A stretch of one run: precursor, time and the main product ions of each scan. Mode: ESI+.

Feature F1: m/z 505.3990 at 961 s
174.209;6
216.938;8
221.100;11
281.158;8
283.121;16
371.055;7
373.304;6
375.384;8
387.023;9
417.135;10
420.931;9
423.140;6
429.366;6
431.353;12
441.270;8
445.157;27
446.162;12
447.053;22
461.176;10
466.119;16
469.278;21
470.376;9
482.895;6
487.384;100
488.315;22
489.110;7
496.814;74
497.481;39

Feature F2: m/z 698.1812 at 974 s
147.066;3
149.045;7
207.032;17
221.084;3
223.064;88
225.043;23
266.999;18
281.051;100
285.010;18
297.082;8
299.062;41
326.966;5
341.018;19
344.976;3
353.018;6
355.070;88
359.029;8
367.070;35
371.101;4
415.037;4
441.089;14
460.952;6
514.460;3

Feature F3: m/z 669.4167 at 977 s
611.343;100
612.419;14
651.496;3

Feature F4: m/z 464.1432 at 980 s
122.906;4
149.045;18
184.069;14
192.026;5
341.023;14
342.018;16
343.015;100
359.026;10
361.027;42
387.093;7
431.087;24
450.056;5

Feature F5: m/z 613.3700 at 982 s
444.180;7
445.184;10
499.239;6
500.243;46
501.246;100
556.305;5
557.308;26

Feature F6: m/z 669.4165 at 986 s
184.936;4
283.774;3
387.416;4
397.267;4
429.285;3
491.988;3
497.502;5
521.102;3
609.191;7
611.308;100
612.319;5
620.179;15
638.555;3
639.328;7
651.662;4

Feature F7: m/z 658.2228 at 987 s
163.060;7
237.079;100
238.080;31
239.076;43
311.098;5
313.095;4

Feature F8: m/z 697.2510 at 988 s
262.307;4
443.287;4
474.862;8
516.517;30
517.478;20
518.470;3
534.644;15
535.468;7
547.672;4
609.027;23
612.251;3
636.638;5
637.313;4
638.420;100
654.462;5
667.476;5
679.587;25

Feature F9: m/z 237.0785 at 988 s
123.007;27
135.173;33
139.172;43
159.192;62
163.064;38
166.131;28
171.009;99
172.180;86
179.109;25
195.127;100
200.938;34
208.154;21
218.236;58
222.981;59
235.220;37

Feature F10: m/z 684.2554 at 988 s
147.066;4
149.045;6
184.073;32
221.084;12
223.063;10
237.079;3
266.999;15
281.051;25
285.010;17
299.061;9
341.017;20
355.070;100
359.029;6
371.105;4
400.982;5
415.036;5
429.090;4

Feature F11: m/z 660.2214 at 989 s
163.060;7
165.057;4
237.079;84
238.080;49
239.076;100
240.077;24
241.072;12
313.096;7

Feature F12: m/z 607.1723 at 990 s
133.050;3
147.066;6
149.045;16
163.060;100
181.071;12
207.032;10
221.084;10
223.027;4
225.043;14
237.079;57
281.051;35
297.046;4
299.062;14
311.098;23
341.018;7
355.070;4
359.029;3
385.116;4

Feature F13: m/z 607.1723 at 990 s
133.010;7
149.037;5
163.046;79
181.044;5
207.092;5
237.040;100
281.055;4
311.077;84
355.044;4
385.072;79
429.040;5

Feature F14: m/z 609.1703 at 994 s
147.066;4
149.045;12
163.060;100
164.060;14
165.057;23
181.071;12
207.032;7
221.084;7
223.028;3
225.043;12
226.044;4
227.039;4
237.079;45
238.080;12
239.076;18
281.051;19
282.051;11
283.048;17
297.048;3
299.062;10
300.062;3
301.059;5
311.098;14
312.099;5
313.096;12
343.016;5
387.115;3

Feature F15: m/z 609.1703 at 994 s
133.070;11
135.115;5
149.039;6
151.083;4
163.009;94
164.019;21
165.057;26
181.143;6
207.187;5
223.112;4
225.164;3
237.069;100
238.038;39
239.048;57
281.153;5
283.064;6
305.270;6
311.115;66
312.103;32
313.084;54
385.146;44
386.175;31
387.108;74
431.115;6
505.063;4
552.403;4
591.453;16
592.487;4

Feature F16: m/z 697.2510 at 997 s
221.015;7
280.960;4
309.326;5
397.260;4
401.041;3
461.125;4
475.096;36
513.934;3
516.435;12
517.610;5
518.548;4
535.013;24
570.379;5
572.474;18
574.518;5
599.601;4
606.980;3
609.023;84
610.050;3
636.547;3
637.688;11
638.516;100
639.641;9
652.702;6
667.301;8
668.506;5
679.469;33
680.563;20

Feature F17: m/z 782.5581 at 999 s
184.014;100
185.016;22
186.002;9
723.433;6

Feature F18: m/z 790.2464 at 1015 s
103.912;8
107.958;6
135.025;7
144.007;9
149.045;10
184.073;100
197.014;8
207.034;10
223.064;14
237.079;66
253.152;7
266.998;19
281.051;47
285.007;17
299.062;18
341.019;41
355.070;89
359.026;19
370.103;7
660.170;9
712.185;8

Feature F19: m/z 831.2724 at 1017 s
184.060;100
185.089;5
250.203;11
488.483;15
489.547;4
506.486;13
507.547;5
647.514;4
711.545;11
771.508;12
772.470;4

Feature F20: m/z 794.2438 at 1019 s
184.010;32
185.044;8
281.077;7
282.062;5
282.997;8
300.791;4
356.148;5
357.049;9
373.121;8
374.043;5
430.161;7
431.036;17
432.070;11
433.130;9
447.080;8
448.097;7
449.130;4
502.985;4
504.108;6
505.090;29
506.114;23
507.120;30
521.143;4
522.211;5
735.414;7
743.360;5
745.079;100
759.208;32

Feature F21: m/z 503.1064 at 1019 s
147.066;40
149.045;67
167.055;5
221.084;24
239.095;5
281.051;100
299.062;41
326.966;33
341.018;21
344.976;25
359.029;8
415.037;33

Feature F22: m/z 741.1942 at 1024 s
184.137;29
221.145;12
281.114;58
299.177;14
341.057;9
415.117;18
429.066;51
460.962;15
475.104;21
476.153;9
481.265;8
502.398;14
503.207;100
549.042;63
557.610;8
578.990;8
597.610;8
598.626;11
599.614;67
600.663;33
602.222;10
637.233;76
653.141;31
681.465;37
682.636;64
722.772;20
723.588;25
724.509;18

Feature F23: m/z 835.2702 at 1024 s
184.138;51
321.261;15
502.327;12
503.535;11
530.638;36
550.422;39
567.524;12
579.496;15
598.569;16
604.872;25
616.379;17
627.709;36
649.666;100
650.479;49
713.741;17
731.538;26
732.542;16
747.568;39
750.657;58
752.665;23
775.621;93
776.586;38
778.850;27
782.827;11
803.352;12
807.521;13
817.013;12
818.674;23

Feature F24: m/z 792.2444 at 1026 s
184.155;6
266.943;4
281.060;12
282.073;5
283.022;6
299.060;5
355.170;10
356.052;7
357.082;8
371.033;11
372.061;8
373.043;8
429.190;14
430.067;18
431.071;24
445.145;7
446.121;6
447.071;15
503.115;22
504.171;29
505.148;53
519.102;5
521.196;9
741.017;4
742.229;21
743.139;100
756.467;5
757.172;37

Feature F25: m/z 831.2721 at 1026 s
125.001;4
146.982;12
184.073;100
185.077;4
222.014;3
625.516;3
646.487;6
647.492;26
648.494;4
771.489;4

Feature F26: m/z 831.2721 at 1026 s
184.033;17
646.579;3
647.513;18
770.489;15
771.496;100
772.568;22

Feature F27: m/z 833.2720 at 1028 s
184.083;100
185.128;12
355.153;4
471.464;4
474.046;6
507.312;4
526.282;7
547.576;9
577.218;7
592.414;4
594.269;4
610.476;4
646.548;4
649.567;7
681.072;4
693.041;9
703.464;12
705.474;12
711.728;4
731.573;16
747.801;6
750.561;9
773.592;30
774.408;10
778.675;11
803.516;7
815.559;15
816.813;6

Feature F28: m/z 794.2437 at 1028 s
184.074;12
281.066;6
282.129;5
283.084;10
356.131;5
357.144;9
357.991;6
373.097;8
430.232;4
431.183;14
432.056;7
433.139;9
447.150;16
448.208;5
449.143;5
503.219;4
504.136;14
505.165;36
506.142;20
507.138;36
521.165;9
522.151;7
523.068;4
735.552;11
743.817;14
745.079;100
758.651;6
759.324;38

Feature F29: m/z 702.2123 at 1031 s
184.064;100
185.078;5
503.370;3
563.089;5
579.127;5
595.006;42
651.254;5
666.971;23
683.561;11
684.532;15
685.649;4

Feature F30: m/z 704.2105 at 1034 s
184.009;100
185.099;9
520.550;9
521.466;5
597.137;11
653.048;4
668.995;11
686.636;5

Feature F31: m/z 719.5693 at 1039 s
184.037;100
595.438;17
701.533;20

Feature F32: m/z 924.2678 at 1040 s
147.066;6
149.045;12
207.033;6
221.084;6
223.063;12
225.043;10
266.999;25
281.051;39
285.010;26
299.062;16
341.018;59
355.070;100
359.028;25
371.100;5
415.039;4
429.089;11
621.482;4

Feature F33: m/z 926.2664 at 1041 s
147.065;10
149.044;22
207.034;10
221.084;11
223.064;15
225.042;12
267.000;26
267.999;13
268.993;10
281.051;42
282.053;17
283.048;12
285.010;32
286.010;9
287.007;10
299.062;19
341.018;55
342.017;32
343.017;28
355.070;100
356.071;47
357.067;56
359.029;29
360.026;16
361.026;9
429.088;12
431.089;7
622.500;8

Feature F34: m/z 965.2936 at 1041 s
619.623;8
685.308;9
742.538;8
743.211;17
745.679;8
778.513;9
802.734;40
803.699;30
804.744;19
805.745;38
806.639;34
828.681;20
829.603;9
846.793;8
862.427;10
879.613;9
880.670;100
883.448;10
890.639;20
891.591;9
902.626;12
904.526;11
905.562;14
907.692;14
919.772;9
946.813;16
947.844;23
948.962;15

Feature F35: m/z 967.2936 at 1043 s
227.256;10
273.298;35
490.340;6
523.139;16
536.759;5
567.398;13
662.227;6
720.532;6
778.684;68
779.764;27
791.946;15
802.603;20
804.633;47
805.810;100
844.275;10
882.620;37
905.384;13
930.589;8
932.253;13
949.815;43

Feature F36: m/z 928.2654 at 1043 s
281.123;3
283.047;4
341.080;5
342.996;6
355.125;10
356.095;12
357.043;19
358.079;5
359.078;5
371.185;7
372.066;6
373.046;12
374.033;4
429.059;12
430.056;16
431.046;32
432.071;15
433.146;12
446.124;5
447.117;9
448.093;3
449.050;4
505.162;5
523.117;4
653.143;4
891.106;5
892.092;12
893.115;100

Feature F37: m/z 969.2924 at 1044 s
283.188;17
526.437;16
597.234;18
633.054;16
688.472;13
752.406;17
756.620;49
804.626;88
805.701;84
806.672;32
807.714;20
821.463;19
826.290;26
828.608;14
831.794;22
840.295;48
851.814;26
880.550;15
883.614;100
884.541;49
885.395;20
887.230;33
888.023;21
910.771;48
911.550;26
916.967;53
938.462;14
953.191;80

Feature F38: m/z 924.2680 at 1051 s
146.981;6
147.066;8
149.045;12
207.033;7
221.084;7
223.063;15
225.042;9
266.999;29
281.051;44
285.010;29
299.062;18
326.966;3
341.017;64
355.070;100
359.028;29
371.101;4
415.039;4
429.086;7
621.487;11
745.472;5
804.552;3

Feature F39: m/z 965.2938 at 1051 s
743.214;18
788.966;15
790.659;20
791.865;18
803.698;23
804.711;49
805.673;43
806.676;30
813.452;21
814.801;17
820.568;18
828.666;31
844.525;18
877.018;23
879.557;29
880.680;100
882.664;16
883.544;15
904.468;43
905.925;20
909.756;19
915.569;17
921.417;18
933.767;22
935.551;23
946.602;34
947.753;30
948.898;16

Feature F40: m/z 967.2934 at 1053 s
513.129;6
663.332;6
724.242;8
746.595;6
769.884;6
778.589;39
779.637;13
788.865;6
790.639;14
804.633;100
805.636;64
806.748;5
831.360;8
846.666;7
847.834;7
848.653;7
863.586;9
872.763;14
881.677;36
882.550;9
885.470;11
892.391;10
895.465;10
906.528;7
909.813;9
915.544;5
924.638;8
950.714;5

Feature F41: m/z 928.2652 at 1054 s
283.099;9
345.315;16
355.043;16
356.017;27
357.121;25
358.195;11
359.091;7
371.114;8
372.111;11
373.081;15
429.114;22
430.224;21
431.081;61
432.014;12
433.070;18
446.324;7
447.180;18
448.094;12
503.953;7
505.135;10
569.221;8
621.326;7
805.725;8
870.578;11
891.435;8
892.638;59
893.328;100
910.574;7

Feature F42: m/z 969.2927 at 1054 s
584.270;11
629.356;11
714.419;12
778.720;20
779.567;16
780.656;18
790.547;38
804.600;47
805.784;28
806.681;37
807.708;13
817.707;11
821.684;21
828.696;27
829.715;29
866.389;12
883.704;100
884.658;39
886.747;41
887.654;26
909.783;11
910.653;39
911.683;21
918.416;20
932.578;20
950.678;15
951.629;19
952.806;23

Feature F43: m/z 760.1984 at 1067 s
149.045;4
184.074;14
185.077;5
186.078;4
207.033;11
223.064;46
225.043;16
266.999;24
281.051;62
285.010;23
297.083;4
299.062;26
341.018;21
355.070;100
356.071;5
359.029;8
371.101;4
429.089;10

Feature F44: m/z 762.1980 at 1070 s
184.073;10
207.032;16
223.064;60
224.064;19
225.045;22
266.999;23
267.999;9
268.997;8
281.051;73
282.051;27
283.048;26
285.010;30
286.010;9
287.007;10
299.061;29
300.062;12
301.059;11
341.018;20
342.018;12
343.016;12
355.070;100
356.071;65
357.067;65
359.028;7
361.026;5
429.088;10
430.089;7
431.085;10

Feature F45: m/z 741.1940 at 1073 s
125.000;3
184.073;100
185.077;3
599.503;4
600.507;5

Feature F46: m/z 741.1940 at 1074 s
184.031;7
221.050;5
563.051;8
599.515;21
600.547;12
637.091;15
651.128;4
725.163;100

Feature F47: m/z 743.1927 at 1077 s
92.117;4
96.118;5
147.065;17
149.045;30
151.042;5
178.861;4
184.073;100
185.077;17
185.113;4
186.077;6
196.874;5
221.084;40
222.083;7
223.082;7
225.042;11
239.096;6
266.996;4
341.018;10
359.029;5
423.057;5
460.953;5
461.946;6
462.949;19
477.005;10
560.511;8
592.302;4
601.521;6
732.460;5

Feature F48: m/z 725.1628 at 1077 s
146.982;13
542.490;100
666.483;46

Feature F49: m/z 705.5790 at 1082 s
184.083;100
184.989;20
186.021;3
686.556;12
687.565;4

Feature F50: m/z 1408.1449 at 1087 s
98.984;4
125.000;10
184.073;100
185.077;11

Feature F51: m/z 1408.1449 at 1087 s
686.677;3
703.889;100
704.665;75
705.523;19
718.655;4
886.797;48
887.718;66
888.658;15

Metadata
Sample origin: Homo sapiens
Study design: Plasma lipidomics of two patient cohorts sampled before and one hour after an intervention: exercise treadmill testing or a planned myocardial infarction. Each patient serves as their own control.
Preparation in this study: Modified Folch chloroform/methanol extraction of 25 µL plasma; reversed-phase CSH C18 LC with positive ESI on an LTQ Orbitrap Velos; Agilent 6560 IM-QTOF also used.
Method: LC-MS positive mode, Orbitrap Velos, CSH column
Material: plasma
Extract: modified Folch chloroform/methanol
Project: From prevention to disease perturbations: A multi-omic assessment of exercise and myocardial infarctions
